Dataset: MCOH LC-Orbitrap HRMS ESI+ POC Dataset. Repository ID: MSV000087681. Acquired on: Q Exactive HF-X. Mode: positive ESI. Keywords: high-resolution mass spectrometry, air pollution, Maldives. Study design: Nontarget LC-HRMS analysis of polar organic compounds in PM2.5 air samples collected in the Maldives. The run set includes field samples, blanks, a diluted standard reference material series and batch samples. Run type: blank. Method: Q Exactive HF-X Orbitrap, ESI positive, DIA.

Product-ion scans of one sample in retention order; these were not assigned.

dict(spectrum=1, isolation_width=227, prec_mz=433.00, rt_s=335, MZ=[55.0546, 83.0931, 100.1156, 101.1179, 210.1491, 227.1755, 228.1792, 249.1575, 250.1612], intensity=[0.153, 0.049, 0.302, 0.021, 0.027, 1.000, 0.128, 0.529, 0.063])

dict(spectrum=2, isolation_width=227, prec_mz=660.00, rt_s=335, MZ=[55.0546, 80.9553, 83.0932, 88.9843, 91.0595, 96.9253, 100.0792, 100.1156, 111.0442, 112.8958, 114.8932, 128.0708, 128.9536, 182.1542, 210.1491, 249.1576, 264.9334, 581.3923, 599.4020, 600.4053, 621.3840, 622.3869], intensity=[0.135, 0.089, 0.113, 0.080, 0.134, 0.104, 0.105, 0.447, 0.164, 0.275, 0.112, 0.086, 0.088, 0.595, 0.113, 0.154, 0.083, 0.091, 1.000, 0.343, 0.250, 0.090])

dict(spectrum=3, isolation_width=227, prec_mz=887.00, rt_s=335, MZ=[80.9553, 85.0353, 88.9842, 91.0595, 91.0627, 96.9252, 98.9225, 112.8959, 114.8932, 136.0621, 139.9148, 145.0500, 147.0030, 162.9771, 164.9210, 172.0347, 204.8316, 232.9858, 248.9598, 249.1572, 264.9338, 299.0621], intensity=[0.157, 0.069, 0.144, 0.117, 0.096, 0.311, 0.102, 1.000, 0.383, 0.058, 0.208, 0.063, 0.059, 0.063, 0.075, 0.074, 0.072, 0.089, 0.120, 0.083, 0.344, 0.068])

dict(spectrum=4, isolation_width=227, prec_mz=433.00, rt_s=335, MZ=[55.0546, 83.0931, 100.1156, 210.1491, 227.1755, 228.1791, 249.1575, 250.1611], intensity=[0.166, 0.051, 0.328, 0.024, 1.000, 0.133, 0.552, 0.069])

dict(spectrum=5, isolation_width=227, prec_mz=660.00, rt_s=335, MZ=[55.0546, 80.9553, 83.0931, 88.9843, 91.0595, 96.9252, 100.0792, 100.1156, 111.0442, 112.8958, 114.8931, 128.0708, 128.9535, 182.1542, 210.1491, 249.1576, 264.9335, 581.3917, 599.4019, 600.4053, 621.3839, 622.3875], intensity=[0.131, 0.081, 0.138, 0.096, 0.131, 0.105, 0.132, 0.458, 0.174, 0.247, 0.090, 0.096, 0.104, 0.607, 0.094, 0.176, 0.078, 0.088, 1.000, 0.344, 0.258, 0.087])

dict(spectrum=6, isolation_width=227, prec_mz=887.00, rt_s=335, MZ=[80.9553, 85.0352, 88.9844, 91.0595, 91.0627, 96.9253, 98.9224, 112.8959, 114.8932, 116.8910, 136.0619, 139.9149, 145.0498, 162.9771, 164.9207, 167.0558, 232.9860, 248.9597, 249.1581, 264.9337, 265.1318, 266.9317], intensity=[0.135, 0.069, 0.116, 0.141, 0.058, 0.288, 0.087, 1.000, 0.448, 0.075, 0.073, 0.177, 0.065, 0.084, 0.080, 0.067, 0.104, 0.184, 0.096, 0.361, 0.067, 0.057])

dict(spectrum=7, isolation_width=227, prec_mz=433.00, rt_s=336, MZ=[55.0546, 83.0931, 100.1156, 101.1179, 210.1492, 227.1755, 228.1792, 249.1575, 250.1611], intensity=[0.172, 0.053, 0.315, 0.021, 0.023, 1.000, 0.128, 0.554, 0.075])

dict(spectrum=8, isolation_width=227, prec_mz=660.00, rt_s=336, MZ=[55.0546, 80.9553, 83.0932, 88.9843, 91.0595, 96.9253, 100.0792, 100.1156, 111.0442, 112.8959, 114.8932, 128.0708, 128.9536, 182.1542, 210.1491, 249.1575, 264.9336, 581.3909, 599.4020, 600.4051, 621.3836, 622.3876], intensity=[0.119, 0.093, 0.129, 0.089, 0.142, 0.091, 0.107, 0.442, 0.149, 0.261, 0.095, 0.104, 0.104, 0.564, 0.089, 0.167, 0.083, 0.097, 1.000, 0.319, 0.251, 0.098])

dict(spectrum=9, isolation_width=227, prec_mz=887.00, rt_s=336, MZ=[80.9553, 85.0353, 88.9843, 91.0595, 91.0627, 96.9253, 98.9224, 112.8959, 114.8932, 116.8911, 136.0621, 139.9149, 145.0499, 152.0569, 162.9771, 164.9208, 232.9857, 248.9597, 249.1575, 264.9337, 265.1321, 266.9313], intensity=[0.116, 0.068, 0.134, 0.190, 0.087, 0.284, 0.092, 1.000, 0.392, 0.063, 0.064, 0.179, 0.069, 0.066, 0.065, 0.083, 0.152, 0.199, 0.094, 0.467, 0.072, 0.066])

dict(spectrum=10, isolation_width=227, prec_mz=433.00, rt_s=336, MZ=[55.0546, 83.0931, 100.1156, 210.1492, 227.1756, 228.1792, 249.1575, 250.1611], intensity=[0.167, 0.049, 0.318, 0.024, 1.000, 0.125, 0.533, 0.066])

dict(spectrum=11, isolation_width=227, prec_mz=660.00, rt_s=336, MZ=[55.0546, 80.9553, 83.0932, 88.9843, 91.0595, 96.9252, 100.0792, 100.1156, 111.0442, 112.8959, 114.8934, 128.0708, 128.9536, 182.1542, 210.1492, 249.1575, 264.9337, 581.3918, 599.4020, 600.4053, 601.4076, 621.3843], intensity=[0.121, 0.091, 0.117, 0.085, 0.187, 0.084, 0.108, 0.449, 0.159, 0.269, 0.097, 0.099, 0.092, 0.584, 0.099, 0.182, 0.101, 0.086, 1.000, 0.346, 0.091, 0.238])

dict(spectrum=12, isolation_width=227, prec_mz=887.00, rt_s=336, MZ=[80.9554, 85.0352, 88.9844, 91.0596, 91.0628, 96.9253, 98.9223, 112.8959, 114.8932, 116.8914, 139.9149, 145.0500, 162.9771, 164.9209, 167.0561, 232.9861, 248.9596, 249.1582, 264.9339, 265.1321, 266.9314, 299.0622], intensity=[0.120, 0.091, 0.147, 0.229, 0.084, 0.284, 0.113, 1.000, 0.418, 0.063, 0.172, 0.064, 0.093, 0.100, 0.062, 0.178, 0.211, 0.070, 0.533, 0.066, 0.083, 0.070])
